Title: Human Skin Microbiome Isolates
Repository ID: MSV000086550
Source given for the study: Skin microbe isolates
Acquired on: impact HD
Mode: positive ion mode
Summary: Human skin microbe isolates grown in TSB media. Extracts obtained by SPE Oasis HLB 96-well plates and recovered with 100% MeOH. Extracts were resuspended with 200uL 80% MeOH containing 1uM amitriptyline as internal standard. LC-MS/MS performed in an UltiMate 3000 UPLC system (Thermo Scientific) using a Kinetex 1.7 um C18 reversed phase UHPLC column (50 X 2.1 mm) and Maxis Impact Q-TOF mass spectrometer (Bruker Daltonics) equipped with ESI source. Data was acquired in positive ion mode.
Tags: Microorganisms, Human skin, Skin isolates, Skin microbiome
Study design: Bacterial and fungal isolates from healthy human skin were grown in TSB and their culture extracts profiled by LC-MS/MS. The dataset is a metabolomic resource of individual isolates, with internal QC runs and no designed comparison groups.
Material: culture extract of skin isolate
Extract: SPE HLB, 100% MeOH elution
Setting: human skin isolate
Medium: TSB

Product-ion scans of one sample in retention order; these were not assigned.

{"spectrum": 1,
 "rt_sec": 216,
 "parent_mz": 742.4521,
 "MZ": [742.4504, 740.8737, 740.3751, 739.8719, 739.3708, 675.3489, 674.8519, 625.3709, 512.2831, 484.2873, 473.2729, 442.3027, 441.3015, 437.2012, 409.2024, 399.1948, 381.2031, 360.1834, 324.2184, 302.1403, 284.1255, 263.1227, 245.1051, 231.1539, 229.1382, 217.1151, 211.1255, 197.1090, 189.0670, 183.1282, 169.1115, 155.0578, 127.0603, 120.0532, 86.0646, 70.0302],
 "intensity": [312, 110, 338, 747, 854, 92, 82, 215, 181, 148, 100, 140, 575, 107, 178, 182, 84, 84, 277, 144, 168, 155, 128, 188, 212, 83, 734, 128, 1000, 533, 299, 302, 148, 136, 140, 160]}

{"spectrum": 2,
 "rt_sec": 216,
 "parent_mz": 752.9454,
 "MZ": [751.4388, 638.3521, 537.3020, 459.2556, 362.1891, 361.1865, 360.1835, 308.1857, 264.1288, 263.1252, 211.1262, 195.0937, 70.0303],
 "intensity": [54, 40, 20, 31, 33, 250, 1000, 23, 55, 327, 26, 24, 22]}

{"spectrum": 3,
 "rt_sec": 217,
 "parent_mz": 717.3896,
 "MZ": [683.3965, 682.3940, 608.3484, 607.3445, 585.3279, 584.3265, 583.3232, 555.3309, 510.2806, 509.2772, 508.2741, 486.2678, 481.2801, 480.2779, 472.2887, 456.2646, 455.2610, 427.2661, 410.2055, 409.2022, 382.2090, 381.2063, 355.1525, 343.1754, 342.1727, 310.1286, 296.1846, 292.1172, 268.1881, 246.1015, 245.0981, 197.1096, 189.0673, 169.1117, 148.0367, 70.0305],
 "intensity": [38, 77, 65, 160, 43, 211, 539, 75, 35, 164, 519, 50, 44, 146, 65, 51, 162, 46, 144, 575, 54, 270, 49, 32, 130, 167, 65, 52, 45, 127, 1000, 51, 65, 196, 37, 47]}

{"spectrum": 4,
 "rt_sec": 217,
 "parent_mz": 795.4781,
 "MZ": [795.4783, 737.4382, 736.9384, 680.8941, 680.3932, 623.8524, 615.3466, 614.8479, 566.3194, 552.3189, 496.2745, 478.2614, 442.3058, 441.3020, 439.2504, 421.2387, 393.2430, 360.1835, 326.1607, 324.2186, 308.1488, 280.1529, 263.1258, 232.1573, 231.1539, 227.0875, 211.1262, 209.0741, 199.0890, 197.1094, 189.0677, 183.1291, 169.1123, 86.0643, 72.0461, 70.0306],
 "intensity": [1000, 213, 210, 242, 305, 158, 193, 198, 249, 196, 232, 253, 160, 655, 354, 277, 381, 159, 395, 238, 286, 520, 171, 138, 746, 302, 562, 289, 268, 183, 308, 375, 249, 439, 161, 221]}

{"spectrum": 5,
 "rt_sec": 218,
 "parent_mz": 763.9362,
 "MZ": [763.9350, 751.4378, 708.8979, 708.3964, 707.8946, 707.3926, 659.3654, 658.8645, 584.3402, 528.2987, 527.7985, 459.2568, 382.1666, 362.1895, 361.1867, 360.1834, 308.1861, 264.1292, 263.1250, 212.1292, 211.1262, 195.0936, 189.0677, 184.1316, 183.1290, 126.0286, 86.0644, 70.0304],
 "intensity": [347, 21, 78, 224, 492, 583, 47, 55, 26, 22, 31, 29, 68, 38, 231, 1000, 56, 43, 259, 34, 259, 33, 27, 31, 223, 49, 44, 60]}

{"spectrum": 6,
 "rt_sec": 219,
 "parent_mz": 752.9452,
 "MZ": [751.4379, 638.3508, 459.2560, 362.1898, 361.1863, 360.1832, 308.1858, 264.1284, 263.1251, 211.1261, 197.1093, 195.0935, 183.1285, 70.0302],
 "intensity": [51, 41, 30, 35, 251, 1000, 22, 62, 347, 27, 21, 29, 22, 27]}

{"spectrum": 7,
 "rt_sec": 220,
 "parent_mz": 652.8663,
 "MZ": [608.3473, 607.3447, 584.3259, 583.3230, 555.3285, 509.2769, 508.2739, 486.2677, 480.2787, 472.2872, 456.2638, 455.2605, 427.2658, 410.2052, 409.2020, 382.2097, 381.2052, 358.2037, 343.1750, 342.1717, 311.1321, 310.1289, 296.1840, 292.1175, 268.1881, 245.1051, 242.1343, 227.0862, 226.1021, 197.1095, 169.1117, 120.0535, 116.0427, 101.0408, 86.0643, 70.0301],
 "intensity": [80, 241, 288, 697, 132, 240, 791, 86, 216, 138, 147, 450, 176, 239, 1000, 125, 569, 92, 107, 419, 75, 350, 133, 137, 90, 175, 103, 240, 184, 152, 483, 100, 392, 87, 86, 107]}

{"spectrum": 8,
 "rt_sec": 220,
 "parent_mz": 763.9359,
 "MZ": [763.9363, 737.4219, 708.8984, 708.3953, 707.8951, 707.3940, 659.3659, 658.8654, 583.3239, 527.7948, 489.2352, 452.2845, 382.1666, 362.1886, 361.1873, 360.1834, 353.2103, 308.1865, 264.1283, 263.1248, 229.1371, 227.0852, 212.1302, 211.1262, 197.1086, 195.0933, 190.0708, 189.0670, 188.0829, 184.1314, 183.1289, 126.0284, 120.0538, 86.0639, 86.0273, 70.0304],
 "intensity": [310, 37, 91, 279, 498, 602, 51, 38, 40, 29, 32, 50, 69, 41, 244, 1000, 33, 59, 51, 300, 34, 33, 33, 285, 32, 34, 35, 361, 46, 36, 287, 56, 35, 74, 36, 92]}

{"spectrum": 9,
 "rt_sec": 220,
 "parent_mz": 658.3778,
 "MZ": [638.3511, 620.3442, 584.3245, 583.3228, 555.3301, 537.3012, 523.8117, 486.2675, 472.2874, 456.2638, 455.2612, 427.2643, 424.7411, 409.2375, 358.2047, 343.1778, 342.1719, 314.1771, 308.1861, 296.1849, 246.1021, 245.0983, 227.0851, 217.1163, 211.1257, 209.0745, 197.1101, 195.0932, 189.0670, 183.1290, 169.1117, 148.0364, 126.0282, 120.0537, 86.0638, 70.0304],
 "intensity": [75, 40, 135, 315, 64, 41, 39, 52, 77, 52, 191, 88, 50, 43, 61, 48, 220, 51, 52, 62, 138, 1000, 37, 75, 78, 43, 44, 52, 39, 72, 76, 36, 39, 107, 50, 133]}

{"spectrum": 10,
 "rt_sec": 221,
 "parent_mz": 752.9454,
 "MZ": [751.4401, 638.3532, 555.7670, 555.2706, 459.2559, 409.2360, 362.1899, 361.1865, 360.1833, 308.1841, 264.1280, 263.1251, 211.1259, 197.1098, 195.0938, 189.0672, 183.1288, 169.1107, 86.0641, 70.0303],
 "intensity": [59, 37, 20, 38, 35, 24, 38, 241, 1000, 25, 66, 345, 32, 24, 26, 58, 34, 23, 21, 25]}

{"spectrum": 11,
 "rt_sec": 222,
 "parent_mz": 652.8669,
 "MZ": [607.3485, 584.3154, 583.3236, 509.2762, 508.2726, 480.2786, 472.2893, 456.2651, 455.2604, 427.2647, 410.2044, 409.2016, 382.2121, 381.2061, 343.1758, 342.1721, 310.1306, 296.1873, 292.1179, 263.1245, 245.1016, 244.1147, 229.1393, 227.0864, 226.1023, 217.1168, 211.1252, 197.1108, 195.0924, 189.0670, 183.1287, 169.1124, 120.0537, 116.0422, 86.0645, 70.0312],
 "intensity": [252, 318, 761, 245, 751, 230, 229, 208, 568, 282, 305, 1000, 168, 664, 147, 678, 331, 152, 147, 186, 721, 250, 335, 459, 217, 248, 165, 293, 200, 229, 152, 690, 203, 629, 224, 229]}

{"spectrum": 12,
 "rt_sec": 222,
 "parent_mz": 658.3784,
 "MZ": [650.3831, 638.3516, 584.3253, 583.3231, 555.3235, 486.2685, 472.2860, 456.2623, 455.2611, 452.2485, 427.2656, 409.2414, 360.1822, 358.2008, 343.1743, 342.1719, 318.1326, 308.1867, 296.1848, 263.1256, 246.1030, 245.0981, 229.1376, 217.1168, 211.1261, 209.0742, 197.1100, 195.0936, 189.0671, 183.1277, 169.1122, 167.0944, 120.0532, 101.0404, 86.0638, 70.0300],
 "intensity": [59, 82, 138, 330, 53, 78, 81, 69, 226, 57, 74, 54, 87, 68, 50, 234, 52, 85, 62, 75, 145, 1000, 138, 57, 98, 48, 80, 79, 161, 101, 93, 48, 127, 49, 93, 125]}

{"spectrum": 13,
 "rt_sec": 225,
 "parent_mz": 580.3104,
 "MZ": [500.9488, 500.2835, 478.2286, 424.2091, 409.2018, 338.1248, 241.0657, 231.1541, 213.0701, 197.1093, 195.0565, 183.1287, 169.1112, 167.0589, 118.0585, 86.0643, 70.0305],
 "intensity": [141, 298, 144, 261, 149, 239, 197, 409, 212, 206, 242, 138, 1000, 196, 386, 640, 441]}

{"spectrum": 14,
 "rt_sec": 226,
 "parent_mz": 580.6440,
 "MZ": [514.2684, 500.9511, 500.2835, 424.2073, 338.1256, 241.0674, 231.1541, 213.0715, 197.1090, 195.0566, 169.1118, 167.0593, 118.0589, 86.0640, 70.0304],
 "intensity": [179, 200, 214, 424, 227, 227, 521, 224, 289, 268, 1000, 228, 439, 808, 408]}

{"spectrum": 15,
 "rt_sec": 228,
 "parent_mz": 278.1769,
 "MZ": [278.1771, 251.0669, 234.1195, 233.1159, 231.1003, 219.0954, 218.0913, 217.0837, 216.0757, 207.0980, 206.0857, 205.0823, 204.0742, 203.0666, 193.0806, 192.0709, 191.0657, 190.0573, 180.0681, 179.0641, 178.0565, 156.0658, 155.0622, 153.0462, 141.0448, 129.0434, 128.0359, 118.0455, 117.0421, 115.0261, 106.0439, 105.0404, 103.0244, 92.0267, 91.0229, 84.0484],
 "intensity": [375, 46, 118, 769, 48, 109, 699, 113, 28, 48, 81, 523, 300, 294, 146, 255, 1000, 62, 42, 374, 278, 45, 391, 42, 90, 217, 26, 63, 658, 127, 52, 553, 48, 34, 454, 49]}

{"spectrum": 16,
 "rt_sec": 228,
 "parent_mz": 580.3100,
 "MZ": [514.2643, 500.2831, 499.2406, 424.2075, 338.1270, 239.1246, 231.1539, 229.1380, 213.0696, 197.1084, 195.0569, 183.1278, 169.1112, 167.0600, 120.0533, 118.0583, 86.0642, 70.0304],
 "intensity": [276, 310, 221, 409, 243, 234, 667, 435, 260, 584, 320, 260, 1000, 273, 218, 543, 931, 790]}

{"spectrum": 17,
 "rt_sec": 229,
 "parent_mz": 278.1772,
 "MZ": [278.1770, 251.0663, 234.1199, 233.1160, 231.1006, 219.0948, 218.0914, 217.0834, 216.0755, 207.0981, 206.0857, 205.0821, 204.0739, 203.0666, 202.0596, 193.0804, 192.0714, 191.0657, 190.0571, 180.0679, 179.0644, 178.0566, 156.0655, 155.0620, 153.0465, 141.0452, 129.0435, 118.0456, 117.0420, 115.0261, 106.0438, 105.0403, 103.0247, 92.0267, 91.0228, 84.0483],
 "intensity": [402, 57, 114, 819, 39, 105, 696, 100, 28, 53, 77, 539, 285, 301, 28, 157, 252, 1000, 55, 39, 374, 291, 44, 417, 42, 89, 231, 55, 678, 122, 38, 554, 41, 40, 452, 70]}

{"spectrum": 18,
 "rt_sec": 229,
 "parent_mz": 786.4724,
 "MZ": [783.3931, 782.8908, 707.8963, 707.3913, 671.8890, 671.3899, 615.3470, 614.8511, 566.8203, 566.3190, 552.8190, 552.3173, 479.2657, 478.2608, 473.2664, 442.3039, 441.3009, 421.2378, 394.2448, 393.2413, 360.1830, 324.2167, 308.1484, 280.1530, 263.1241, 232.1574, 231.1537, 229.1378, 211.1266, 189.0668, 184.1309, 183.1285, 169.1115, 155.0581, 86.0645, 70.0306],
 "intensity": [154, 143, 130, 193, 192, 99, 233, 195, 288, 278, 121, 127, 112, 426, 120, 162, 686, 388, 127, 404, 315, 301, 105, 166, 196, 114, 1000, 110, 520, 250, 106, 656, 118, 106, 580, 256]}

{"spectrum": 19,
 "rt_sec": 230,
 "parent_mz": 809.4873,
 "MZ": [806.4506, 792.4295, 752.4375, 751.4390, 639.3546, 638.3520, 573.3483, 572.3431, 475.2783, 474.2747, 473.2718, 377.2181, 376.2148, 361.1857, 360.1829, 343.1768, 342.1718, 306.1696, 279.1573, 263.1246, 245.1134, 217.1145, 211.1263, 197.1084, 195.0935, 189.0665, 120.0530, 86.0646],
 "intensity": [25, 25, 28, 49, 21, 40, 33, 50, 55, 330, 1000, 32, 100, 77, 447, 23, 62, 22, 32, 62, 42, 41, 25, 23, 33, 48, 36, 22]}

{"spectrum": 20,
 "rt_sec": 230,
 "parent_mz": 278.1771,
 "MZ": [278.1768, 251.0662, 234.1198, 233.1160, 233.0539, 231.1013, 219.0950, 218.0914, 217.0840, 207.0973, 206.0850, 205.0822, 204.0745, 203.0670, 193.0808, 192.0720, 191.0657, 190.0581, 180.0686, 179.0642, 178.0566, 156.0659, 155.0620, 153.0458, 141.0447, 129.0438, 128.0359, 118.0463, 117.0422, 115.0264, 106.0447, 105.0405, 103.0249, 92.0260, 91.0229, 84.0487],
 "intensity": [318, 128, 110, 681, 32, 40, 102, 654, 123, 42, 78, 510, 344, 314, 170, 259, 1000, 70, 48, 352, 292, 48, 358, 54, 91, 248, 37, 40, 681, 149, 41, 549, 49, 34, 467, 66]}

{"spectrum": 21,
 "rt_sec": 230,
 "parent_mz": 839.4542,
 "MZ": [810.4277, 809.4221, 682.3920, 609.3470, 608.3466, 607.3450, 584.3256, 583.3228, 579.3483, 555.3301, 510.2785, 509.2768, 508.2732, 490.2368, 489.2339, 481.2822, 480.2778, 472.2872, 456.2673, 455.2617, 411.2079, 410.2053, 409.2021, 382.2090, 381.2057, 342.1723, 340.1773, 310.1286, 296.1837, 292.1182, 268.1888, 263.1274, 227.0862, 199.0883, 197.1088, 169.1117],
 "intensity": [55, 127, 62, 40, 181, 442, 186, 508, 44, 46, 58, 334, 1000, 81, 309, 62, 236, 42, 44, 138, 43, 198, 794, 72, 311, 79, 123, 161, 67, 46, 61, 144, 194, 55, 61, 176]}

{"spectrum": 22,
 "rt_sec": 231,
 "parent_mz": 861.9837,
 "MZ": [861.9864, 860.4306, 859.9299, 859.4299, 858.9286, 858.4282, 812.9559, 812.4586, 784.9013, 784.4074, 728.3599, 727.8566, 727.3583, 614.8008, 614.3084, 555.7567, 555.2515, 508.2749, 480.2763, 473.2701, 441.3029, 437.1975, 410.2079, 409.2028, 381.2100, 360.1821, 355.1052, 310.1293, 263.1247, 231.1537, 229.1368, 211.1269, 197.1092, 189.0682, 183.1298, 169.1117],
 "intensity": [1000, 93, 210, 405, 700, 477, 29, 36, 28, 30, 28, 52, 62, 30, 31, 44, 45, 82, 28, 27, 35, 49, 28, 148, 51, 43, 30, 36, 42, 51, 29, 50, 48, 59, 44, 104]}

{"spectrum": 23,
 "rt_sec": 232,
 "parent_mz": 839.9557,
 "MZ": [810.4252, 809.4280, 682.3981, 644.0083, 608.3464, 607.3442, 585.3252, 584.3225, 583.3249, 510.2762, 509.2761, 508.2744, 490.2400, 489.2336, 481.2821, 480.2776, 456.2623, 455.2624, 410.2040, 409.2017, 382.2105, 381.2072, 360.1834, 342.1748, 340.1790, 310.1295, 296.1845, 292.1177, 268.1876, 263.1270, 227.0859, 197.1103, 189.0661, 169.1121, 86.0647, 70.0305],
 "intensity": [56, 97, 56, 60, 149, 439, 73, 180, 505, 72, 239, 1000, 67, 284, 82, 254, 57, 204, 188, 990, 82, 383, 97, 126, 156, 178, 91, 67, 79, 156, 275, 83, 83, 257, 91, 61]}

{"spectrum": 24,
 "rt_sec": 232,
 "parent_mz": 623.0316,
 "MZ": [623.0319, 558.0156, 541.0088, 540.0038, 477.9854, 475.9903, 457.9787, 455.9823, 415.9656, 413.9711, 393.9636, 373.9556, 353.9468, 351.9517, 331.9447, 329.9498, 311.9362, 291.9262, 289.9311, 269.9241, 189.0671],
 "intensity": [972, 324, 85, 1000, 374, 241, 69, 189, 140, 140, 194, 43, 43, 78, 105, 43, 45, 41, 52, 45, 106]}

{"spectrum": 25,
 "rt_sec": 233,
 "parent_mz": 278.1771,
 "MZ": [278.1777, 252.0677, 251.0673, 234.1193, 233.1158, 233.0576, 231.0969, 219.1011, 218.0920, 217.0842, 216.0796, 213.0520, 205.0827, 205.0582, 204.0739, 203.0666, 193.0818, 192.0705, 191.0658, 185.0504, 180.0655, 179.0647, 178.0580, 167.0379, 155.0635, 153.0467, 141.0454, 130.9762, 129.0420, 120.0516, 118.0475, 117.0422, 115.0269, 105.0407, 103.0258, 91.0226],
 "intensity": [384, 104, 708, 137, 700, 187, 93, 98, 783, 102, 70, 63, 667, 239, 215, 326, 217, 245, 1000, 164, 71, 371, 179, 73, 373, 79, 128, 97, 216, 77, 60, 660, 218, 508, 73, 271]}

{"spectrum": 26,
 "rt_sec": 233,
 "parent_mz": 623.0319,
 "MZ": [623.0314, 558.0149, 541.0079, 540.0039, 477.9851, 475.9896, 457.9790, 455.9842, 415.9673, 413.9698, 395.9596, 393.9633, 351.9508, 331.9448, 329.9495, 291.9257, 290.9161, 289.9315, 269.9227, 189.0672],
 "intensity": [909, 311, 88, 1000, 379, 218, 55, 195, 133, 138, 41, 216, 86, 119, 42, 43, 46, 75, 40, 101]}

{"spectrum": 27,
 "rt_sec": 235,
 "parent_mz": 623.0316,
 "MZ": [623.0322, 558.0153, 541.0078, 540.0042, 478.9866, 477.9859, 475.9887, 457.9775, 455.9823, 415.9659, 413.9703, 395.9594, 393.9641, 373.9568, 353.9462, 351.9516, 331.9440, 329.9493, 291.9266, 290.9152, 289.9317, 269.9243, 189.0677, 125.9656],
 "intensity": [949, 319, 104, 1000, 38, 361, 210, 55, 204, 143, 138, 44, 242, 39, 47, 92, 128, 43, 53, 46, 72, 44, 51, 41]}

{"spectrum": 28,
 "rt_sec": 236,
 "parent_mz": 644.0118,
 "MZ": [644.0142, 640.8307, 401.1828, 381.1547, 380.1540, 342.2262, 327.1954, 284.1003, 283.0964, 280.1328, 263.1272, 256.0970, 255.0985, 245.1079, 229.1407, 227.1008, 226.1400, 215.1237, 214.1026, 197.1085, 195.0616, 189.0678, 183.1287, 171.0893, 171.0547, 169.1108, 155.0591, 143.0934, 129.0753, 120.0549, 115.0581, 110.0422, 86.0644, 86.0276, 84.0471, 70.0323],
 "intensity": [483, 92, 88, 86, 370, 85, 80, 176, 980, 129, 156, 143, 1000, 104, 231, 289, 101, 79, 94, 98, 95, 164, 119, 96, 190, 171, 108, 102, 264, 212, 111, 95, 196, 107, 122, 163]}

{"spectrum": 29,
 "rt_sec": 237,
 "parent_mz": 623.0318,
 "MZ": [623.0313, 558.0139, 541.0081, 540.0041, 478.9815, 477.9853, 475.9902, 457.9789, 455.9827, 415.9665, 413.9720, 395.9599, 393.9636, 373.9554, 353.9484, 351.9503, 331.9442, 289.9297, 269.9223, 189.0670, 125.9658],
 "intensity": [929, 310, 101, 1000, 40, 378, 191, 59, 194, 138, 157, 41, 228, 50, 43, 93, 144, 63, 46, 128, 38]}

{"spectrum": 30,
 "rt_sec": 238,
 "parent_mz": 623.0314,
 "MZ": [623.0315, 558.0145, 541.0057, 540.0038, 477.9854, 475.9895, 457.9793, 455.9833, 415.9663, 413.9698, 395.9571, 393.9627, 373.9555, 353.9448, 351.9508, 333.9398, 331.9447, 329.9487, 291.9261, 290.9139, 289.9312, 269.9245, 189.0667, 125.9644],
 "intensity": [941, 331, 100, 1000, 372, 231, 71, 204, 134, 132, 40, 226, 50, 49, 94, 42, 111, 38, 45, 51, 77, 42, 99, 49]}

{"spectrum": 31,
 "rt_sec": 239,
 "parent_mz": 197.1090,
 "MZ": [197.1081, 195.0901, 180.0836, 179.0938, 169.1106, 154.0499, 153.0445, 141.1122, 137.0445, 126.0556, 124.0848, 123.0624, 110.0657, 100.0453, 98.0286, 92.9885, 72.0456, 70.0306],
 "intensity": [391, 89, 63, 52, 447, 1000, 80, 146, 77, 55, 573, 55, 61, 167, 554, 52, 82, 361]}

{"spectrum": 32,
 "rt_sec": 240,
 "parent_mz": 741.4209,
 "MZ": [607.3270, 606.3283, 494.2422, 493.2410, 466.2468, 465.2458, 441.3021, 382.1563, 381.1559, 380.1526, 285.1014, 284.0977, 283.0948, 256.1007, 255.0979, 231.1535, 227.1009, 211.1268, 183.1286],
 "intensity": [21, 54, 83, 230, 29, 106, 27, 32, 267, 1000, 29, 209, 997, 88, 456, 53, 84, 33, 26]}

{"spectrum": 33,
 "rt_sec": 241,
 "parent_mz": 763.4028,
 "MZ": [763.4020, 747.4001, 746.3959, 745.3893, 717.3920, 665.3348, 664.3328, 647.3211, 646.3242, 619.3218, 618.3278, 552.2481, 551.2477, 533.2330, 532.2521, 464.2865, 463.2848, 380.1516, 364.2108, 361.1832, 360.1821, 318.2026, 284.1480, 283.0963, 263.1246, 244.1133, 229.1370, 227.0861, 189.0672, 171.0550, 155.0600, 136.0510, 120.0536, 86.0643, 86.0274, 70.0306],
 "intensity": [1000, 16, 57, 107, 16, 45, 158, 25, 61, 15, 41, 20, 41, 25, 14, 43, 202, 28, 31, 14, 14, 14, 15, 18, 23, 21, 17, 17, 40, 15, 34, 15, 33, 32, 17, 16]}

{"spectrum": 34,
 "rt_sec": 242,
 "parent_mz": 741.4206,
 "MZ": [606.3251, 494.2449, 493.2409, 466.2514, 465.2466, 441.3010, 382.1584, 381.1562, 380.1524, 284.0978, 283.0947, 256.1014, 255.0978, 231.1549, 228.1042, 227.1009, 211.1253, 183.1288, 86.0636, 70.0309],
 "intensity": [45, 64, 203, 44, 74, 21, 31, 229, 898, 171, 1000, 87, 523, 48, 22, 105, 44, 29, 25, 22]}

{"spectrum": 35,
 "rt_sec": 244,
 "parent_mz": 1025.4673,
 "MZ": [1025.4675, 1023.4765, 1009.4835, 1008.4457, 1007.4561, 982.4380, 981.4465, 963.4258, 935.4352, 769.3493, 768.3474, 767.3390, 765.3398, 750.3356, 749.3268, 724.3228, 723.3130, 706.3140, 705.3118, 688.2971, 679.2933, 602.2629, 573.2476, 409.1975, 360.1878, 286.1226, 263.1212, 229.1378, 199.0906, 189.0694, 171.0559, 155.0577, 143.0555, 129.0736, 86.0275, 70.0301],
 "intensity": [1000, 94, 15, 15, 31, 47, 103, 18, 16, 29, 86, 239, 24, 38, 69, 34, 67, 27, 34, 16, 16, 15, 14, 18, 14, 17, 34, 18, 14, 16, 22, 27, 26, 15, 26, 26]}

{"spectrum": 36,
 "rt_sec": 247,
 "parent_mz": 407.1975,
 "MZ": [407.1969, 405.2160, 353.1377, 352.1323, 351.1313, 350.1273, 333.1612, 308.1108, 287.1440, 267.1573, 266.1489, 263.0610, 211.1241, 205.0185, 197.1080, 170.0320, 169.1119, 166.9555, 156.0145, 148.9897, 130.9753, 129.0739, 110.0429],
 "intensity": [1000, 6, 7, 32, 184, 28, 9, 12, 8, 7, 8, 7, 11, 8, 15, 8, 11, 6, 7, 7, 7, 7, 7]}

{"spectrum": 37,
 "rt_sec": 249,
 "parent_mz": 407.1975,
 "MZ": [407.1960, 391.3283, 352.1334, 351.1325, 335.0491, 322.1274, 315.1537, 308.1084, 263.1232, 263.0656, 249.0476, 211.1265, 197.1091, 164.9622, 148.9885, 130.9746, 129.0757, 120.0502, 84.0502, 70.0312],
 "intensity": [1000, 20, 29, 153, 21, 24, 19, 27, 20, 25, 28, 51, 22, 38, 23, 21, 41, 21, 22, 29]}

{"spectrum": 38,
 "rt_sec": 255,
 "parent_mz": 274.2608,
 "MZ": [274.2605, 256.2513, 233.1118, 203.0697, 191.0652, 152.9815, 148.9878, 130.9741, 106.0574, 102.0624, 88.0441, 70.0305],
 "intensity": [1000, 206, 24, 21, 29, 24, 36, 42, 38, 44, 65, 29]}

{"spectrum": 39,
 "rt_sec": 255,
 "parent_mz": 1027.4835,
 "MZ": [1027.4855, 1025.4796, 1009.4717, 984.4490, 983.4612, 965.4524, 771.3581, 770.3609, 769.3533, 752.3425, 751.3483, 726.3499, 725.3318, 708.3232, 681.3091, 679.3109, 533.2546, 528.2737, 527.2409, 500.1563, 318.1226, 254.1349, 171.0542, 155.0544, 136.0503, 129.0753, 120.0534, 86.0638],
 "intensity": [1000, 60, 33, 28, 47, 30, 37, 94, 216, 22, 64, 27, 75, 24, 19, 21, 19, 21, 21, 28, 21, 19, 22, 19, 22, 28, 45, 28]}

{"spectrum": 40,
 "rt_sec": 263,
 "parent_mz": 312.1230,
 "MZ": [312.1217, 298.0342, 295.0479, 267.1164, 266.1144, 249.1110, 248.1030, 221.0929, 214.0484, 213.0481, 207.0219, 205.0198, 195.0378, 194.0499, 191.0864, 187.0546, 186.0536, 185.0507, 182.0517, 181.0553, 168.0429, 167.0386, 153.0418, 148.9903, 140.0265, 130.9736, 93.0383],
 "intensity": [43, 49, 91, 93, 573, 34, 173, 37, 46, 253, 25, 25, 110, 46, 22, 22, 179, 1000, 24, 68, 104, 682, 25, 24, 23, 49, 21]}
